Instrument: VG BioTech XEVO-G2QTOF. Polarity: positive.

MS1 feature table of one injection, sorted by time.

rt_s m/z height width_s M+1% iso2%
4 145.930 1.7e2 2 - -
4 154.963 1.2e2 3 - -
5 171.995 1.7e2 2 - -
5 184.977 2.5e2 3 - -
5 130.009 1.6e2 2 - -
6 113.965 3.3e2 3 - -
6 187.964 1.4e2 1 - -
6 145.955 1.2e2 3 - -
7 117.934 2.7e2 7 - -
8 163.940 3.8e2 6 - -
8 147.930 1.6e2 2 - -
8 171.152 1.2e2 2 - -
8 106.989 1.3e2 1 - -
10 163.936 1.9e2 4 - -
10 102.012 2.1e2 4 - -
10 145.931 1.4e2 4 - -
12 139.966 1.5e2 4 - -
12 145.952 1.2e2 5 - -
12 156.965 3.0e2 3 - -
12 149.927 1.3e2 4 - -
12 143.956 2.7e2 3 - -
12 142.962 1.7e2 4 - -
13 140.995 1.6e2 2 - -
13 145.924 1.4e2 4 - -
14 158.001 4.6e2 5 - -
14 159.960 2.9e2 2 - -
14 107.952 2.1e2 1 - -
14 223.064 1.3e2 2 - -
14 202.954 1.2e2 2 - -
14 149.932 1.2e2 9 - -
14 143.959 2.8e2 3 - -
14 149.936 1.3e2 2 - -
16 113.962 3.8e2 2 - -
16 128.947 3.0e2 3 - -
16 96.961 1.4e2 6 - -
17 171.987 1.4e2 2 - -
17 130.007 2.7e2 4 - -
17 142.959 2.1e2 3 - -
17 153.126 1.5e2 2 - -
17 140.994 1.2e2 2 - -
18 156.967 2.2e2 3 - -
18 171.995 1.5e2 2 - -
19 97.968 2.1e2 3 - -
19 102.011 1.2e2 2 - -
19 117.935 2.1e2 4 - -
19 106.991 1.6e2 4 - -
19 112.954 1.4e2 3 - -
21 147.929 1.6e2 5 - -
21 172.974 1.5e2 4 - -
22 159.964 3.2e2 5 - -
22 182.989 2.0e2 5 - -
22 147.933 1.2e2 1 - -
22 184.981 1.2e2 2 - -
22 118.941 2.3e2 9 - -
23 184.984 2.4e2 2 - -
23 142.962 1.2e2 3 - -
24 145.930 3.0e2 7 - -
24 199.988 1.3e2 3 - -
24 182.981 3.0e2 2 - -
24 159.963 2.2e2 3 - -
24 139.960 1.4e2 2 - -
24 143.958 3.2e2 7 - -
25 139.964 2.1e2 2 - -
25 158.003 4.8e2 21 - -
26 145.928 3.7e2 1 - -
26 153.126 1.3e2 4 - -
27 184.987 1.4e2 2 - -
27 145.954 1.2e2 12 - -
27 142.965 1.3e2 2 - -
27 130.008 2.8e2 1 - -
28 182.963 1.9e2 2 - -
28 163.940 3.9e2 3 - -
28 97.965 1.3e2 4 - -
28 156.964 2.0e2 3 - -
28 159.964 2.0e2 3 - -
30 149.931 1.4e2 4 - -
30 139.961 1.4e2 5 - -
30 161.968 1.4e2 5 - -
30 97.968 2.0e2 3 - -
30 142.956 1.2e2 5 - -
31 130.005 2.2e2 4 - -
32 113.963 3.6e2 7 - -
32 186.977 1.4e2 2 - -
32 161.965 1.4e2 2 - -
33 117.934 2.4e2 18 - -
34 182.982 4.2e2 3 - -
34 184.985 3.2e2 4 - -
34 171.992 1.4e2 3 - -
34 154.967 1.2e2 2 - -
35 145.952 1.6e2 2 - -
35 142.962 1.3e2 2 - -
35 149.931 1.2e2 2 - -
35 96.963 1.2e2 3 - -
36 107.947 2.1e2 2 - -
36 182.985 3.6e2 6 - -
36 163.942 2.1e2 2 - -
37 102.014 1.6e2 2 - -
37 187.962 1.3e2 1 - -
37 147.931 1.3e2 6 - -
37 169.976 1.2e2 1 - -
37 184.982 2.5e2 2 - -
37 106.991 1.3e2 5 - -
38 143.959 3.0e2 5 - -
38 96.960 1.4e2 7 - -
38 145.956 1.3e2 6 - -
39 107.950 1.5e2 4 - -
40 159.968 3.2e2 3 - -
40 186.978 1.4e2 6 - -
41 139.964 2.2e2 2 - -
41 184.987 1.5e2 4 - -
41 156.966 2.4e2 8 - -
43 66.018 3.5e2 4 - -
44 82.537 3.7e2 4 - -
44 525.908 3.4e2 4 - -
44 123.037 1.8e2 4 - -
45 82.013 5.1e2 4 - -
45 115.988 4.8e2 3 - -
45 220.982 4.8e2 3 - -
45 68.981 4.7e2 4 - -
45 106.005 3.1e2 3 - -
52 116.034 4.6e2 7 - -
52 171.113 3.8e2 6 - -
52 133.060 2.8e2 9 - -
57 187.002 4.8e2 6 - -
57 225.015 4.6e2 5 - -
57 294.003 3.0e2 5 - -
57 99.044 2.7e2 4 - -
57 494.003 2.3e2 8 - -
57 166.086 1.9e2 6 - -
57 83.048 1.7e2 4 - -
57 133.047 1.7e2 7 - -
57 397.033 1.6e2 6 - -
58 109.028 4.4e2 7 - -
58 836.125 4.0e2 4 - -
58 258.130 3.9e2 6 - -
58 101.058 2.8e2 5 - -
58 182.082 2.7e2 7 - -
58 236.146 2.4e2 8 - -
58 305.994 2.2e2 4 - -
58 128.034 2.0e2 8 - -
58 140.993 1.9e2 7 - -
58 190.106 1.6e2 5 - -
58 272.117 1.6e2 4 - -
58 290.096 1.6e2 5 - -
58 647.247 1.4e2 6 - -
58 141.102 1.2e2 5 - -
59 664.123 3.8e2 5 - -
59 256.082 3.4e2 5 - -
59 361.055 3.3e2 6 - -
59 307.080 2.6e2 4 - -
59 384.090 1.8e2 8 - -
60 405.016 4.0e2 9 - -
60 188.125 3.7e2 7 - -
60 115.039 3.2e2 8 - -
60 72.079 2.5e2 4 - -
60 170.079 2.4e2 8 - -
60 304.157 2.1e2 7 - -
60 123.053 1.5e2 5 - -
60 172.097 4.2e2 5 - -
60 277.032 3.9e2 8 - -
60 158.112 3.2e2 3 - -
60 619.213 2.4e2 8 - -
60 171.065 1.2e2 8 - -
61 405.008 3.8e2 10 - -
61 168.990 2.0e2 7 - -
61 186.111 1.6e2 6 - -
61 161.043 2.2e2 5 - -
61 305.999 2.0e2 6 - -
61 186.999 1.9e2 3 - -
61 325.110 1.6e2 3 - -
61 324.009 1.4e2 6 - -
61 150.979 1.4e2 10 - -
63 495.014 3.0e2 9 - -
63 285.910 2.8e2 5 - -
64 128.104 2.8e2 7 - -
64 351.064 2.4e2 3 - -
64 216.969 2.0e2 9 - -
64 246.058 2.5e2 2 - -
64 361.051 2.1e2 4 - -
64 216.965 1.9e2 3 - -
64 85.026 1.8e2 4 - -
64 133.046 1.4e2 5 - -
64 231.961 1.2e2 4 - -
64 157.010 3.7e2 3 - -
64 322.966 3.6e2 4 - -
64 177.955 2.8e2 5 - -
64 286.914 2.4e2 9 - -
64 175.023 2.0e2 4 - -
64 114.054 2.0e2 4 - -
64 139.002 1.4e2 4 - -
64 259.959 1.3e2 3 - -
65 189.038 5.0e2 14 - -
65 172.061 2.6e2 5 - -
65 241.925 1.6e2 5 - -
65 187.112 1.2e2 4 - -
65 168.047 1.2e2 3 - -
65 172.059 2.8e2 7 - -
65 206.101 1.9e2 5 - -
65 393.989 1.2e2 3 - -
65 141.955 2.2e2 2 - -
65 146.082 1.6e2 2 - -
65 161.041 1.5e2 3 - -
65 143.083 1.4e2 2 - -
66 322.971 4.1e2 7 - -
66 150.073 3.1e2 2 - -
66 293.010 1.8e2 7 - -
66 229.156 1.4e2 3 - -
66 138.050 1.3e2 2 - -
66 113.965 1.3e2 2 - -
67 101.022 1.9e2 15 - -
67 229.975 1.4e2 4 - -
67 171.025 1.4e2 3 - -
67 174.049 2.8e2 2 - -
67 214.103 1.3e2 3 - -
67 249.119 2.6e2 3 - -
67 259.130 2.4e2 2 - -
67 231.967 2.2e2 3 - -
67 138.999 1.6e2 3 - -
67 324.968 1.4e2 1 - -
68 277.936 5.1e2 4 - -
68 168.051 4.2e2 3 - -
68 89.023 3.0e2 5 - -
68 293.006 2.2e2 1 - -
68 157.050 2.1e2 3 - -
68 128.107 3.0e2 4 - -
68 124.037 1.9e2 3 - -
68 204.120 1.5e2 2 - -
68 174.042 3.4e2 3 - -
68 321.971 1.7e2 2 - -
68 85.028 1.5e2 4 - -
68 203.956 1.2e2 3 - -
68 146.086 2.4e2 1 - -
69 116.071 2.3e2 3 - -
69 143.082 2.0e2 3 - -
69 143.956 1.7e2 1 - -
69 162.074 4.7e2 4 - -
69 152.057 2.6e2 2 - -
69 150.978 1.7e2 1 - -
69 286.920 1.9e2 2 - -
69 241.925 1.4e2 2 - -
69 335.979 3.4e2 3 23 -
69 159.946 2.1e2 4 - -
69 275.990 1.6e2 2 - -
69 145.047 1.4e2 3 - -
69 204.090 1.3e2 2 - -
69 174.036 1.6e2 7 - -
69 285.918 1.4e2 1 - -
69 143.076 1.3e2 2 - -
69 216.967 1.7e2 1 - -
69 170.081 1.5e2 2 - -
69 241.151 1.3e2 2 - -
69 307.088 1.2e2 1 - -
70 157.023 1.9e2 2 - -
70 174.045 1.7e2 1 - -
70 277.029 1.7e2 1 - -
70 186.111 1.5e2 2 - -
70 128.951 3.6e2 1 - -
70 381.086 3.5e2 1 - -
70 162.073 3.5e2 4 - -
70 147.029 2.5e2 1 - -
70 249.124 1.8e2 3 - -
70 361.057 1.5e2 2 - -
70 141.957 3.6e2 1 - -
70 128.949 3.2e2 8 - -
70 171.029 1.2e2 4 - -
70 174.114 3.6e2 3 - -
70 158.958 3.0e2 6 - -
70 263.959 2.2e2 1 - -
70 379.967 2.1e2 1 - -
70 113.963 1.7e2 6 - -
70 130.965 3.5e2 9 - -
70 174.078 2.6e2 2 - -
70 393.984 1.7e2 1 - -
70 206.959 1.4e2 2 - -
70 146.081 2.8e2 4 - -
70 335.930 1.6e2 2 - -
70 261.038 1.2e2 4 - -
70 619.209 1.2e2 2 - -
71 204.086 2.0e2 2 - -
71 210.922 1.6e2 2 - -
71 172.091 1.5e2 5 - -
71 200.967 1.4e2 1 - -
71 245.150 1.2e2 4 - -
71 393.967 1.2e2 1 - -
71 98.987 2.2e2 4 - -
71 174.120 1.9e2 4 - -
71 72.081 1.5e2 4 - -
72 232.118 2.9e2 6 - -
72 127.041 1.5e2 4 - -
72 147.929 1.2e2 3 - -
72 141.958 3.3e2 6 - -
72 174.074 3.0e2 5 - -
73 152.054 3.9e2 5 - -
74 152.057 4.6e2 4 - -
74 175.024 4.5e2 5 - -
74 144.099 4.1e2 4 - -
75 146.092 4.8e2 5 - -
75 215.138 1.7e2 3 - -
75 114.971 1.7e2 7 - -
75 130.085 3.8e2 4 - -
75 409.016 2.0e2 4 - -
75 335.973 2.0e2 3 - -
75 214.109 1.4e2 2 - -
75 188.125 1.3e2 2 - -
75 343.921 1.8e2 3 - -
75 140.005 1.5e2 6 - -
75 245.942 1.2e2 2 - -
75 115.037 2.8e2 4 - -
75 438.975 2.6e2 4 - -
76 130.052 1.6e2 4 - -
76 262.994 1.5e2 4 - -
76 115.042 1.3e2 3 - -
76 437.967 5.1e2 2 - -
76 128.953 2.6e2 4 - -
76 85.027 1.2e2 5 - -
76 135.944 1.2e2 4 - -
77 344.929 1.2e2 4 - -
77 289.138 1.2e2 3 - -
77 130.018 2.4e2 6 - -
77 201.956 1.8e2 8 - -
77 101.022 1.6e2 2 - -
78 128.102 2.2e2 6 - -
78 343.913 1.6e2 2 - -
78 394.978 1.5e2 3 - -
78 160.095 5.0e2 3 - -
78 176.090 4.6e2 4 - -
78 204.121 2.3e2 2 - -
78 143.957 1.7e2 4 - -
78 646.259 1.7e2 5 - -
78 143.033 1.7e2 7 - -
78 172.056 1.4e2 4 - -
79 232.116 2.4e2 5 - -
79 175.111 1.3e2 4 - -
79 245.944 1.2e2 2 - -
79 150.056 1.2e2 5 - -
79 142.123 1.3e2 1 - -
80 230.993 4.0e2 4 19 -
80 217.081 3.2e2 5 - -
80 189.040 3.2e2 4 - -
80 177.039 1.4e2 2 - -
80 344.132 4.8e2 6 - -
80 140.005 2.2e2 1 - -
80 204.118 1.4e2 4 - -
80 182.079 3.4e2 5 - -
80 438.984 2.9e2 6 - -
80 160.136 2.0e2 4 - -
80 144.097 1.8e2 4 - -
80 335.079 1.6e2 6 - -
83 169.035 3.4e2 5 - -
83 269.154 2.4e2 4 - -
83 291.959 2.3e2 9 - -
83 394.984 1.6e2 5 - -
83 150.061 1.2e2 4 - -
83 174.048 1.9e2 4 - -
83 189.036 1.7e2 2 - -
83 158.015 1.7e2 6 - -
83 190.109 1.6e2 5 - -
83 619.217 1.2e2 4 - -
84 141.958 3.4e2 13 - -
84 235.000 1.6e2 2 - -
84 186.112 1.5e2 5 - -
84 120.064 4.2e2 3 - -
84 153.040 1.9e2 2 - -
84 145.049 1.8e2 6 - -
84 172.977 1.5e2 5 - -
84 174.077 1.3e2 2 - -
84 336.945 1.5e2 4 - -
84 242.979 1.4e2 9 - -
84 169.031 1.2e2 2 - -
85 140.007 2.2e2 3 - -
85 381.077 2.1e2 4 - -
85 409.030 2.0e2 8 - -
85 144.065 1.8e2 4 - -
85 174.045 1.8e2 4 - -
85 143.954 1.7e2 3 - -
85 134.046 1.3e2 3 - -
85 251.134 1.2e2 3 - -
85 113.964 1.7e2 1 - -
85 137.046 1.7e2 5 - -
86 128.952 2.0e2 4 - -
86 287.980 1.8e2 11 - -
86 262.998 1.7e2 4 - -
86 291.948 3.9e2 4 - -
86 116.071 3.5e2 5 - -
86 176.092 2.2e2 7 - -
87 188.127 4.7e2 10 - -
87 201.956 3.0e2 12 - -
87 158.046 1.7e2 10 - -
87 158.966 2.1e2 4 - -
87 142.085 1.7e2 7 - -
87 130.127 1.5e2 3 - -
88 172.096 4.3e2 7 - -
88 394.989 2.6e2 6 - -
88 215.019 1.7e2 4 - -
88 186.117 1.3e2 4 - -
88 130.965 2.7e2 8 - -
88 440.982 2.5e2 5 - -
88 160.105 2.5e2 4 - -
88 189.092 1.4e2 5 - -
88 176.095 1.3e2 5 - -
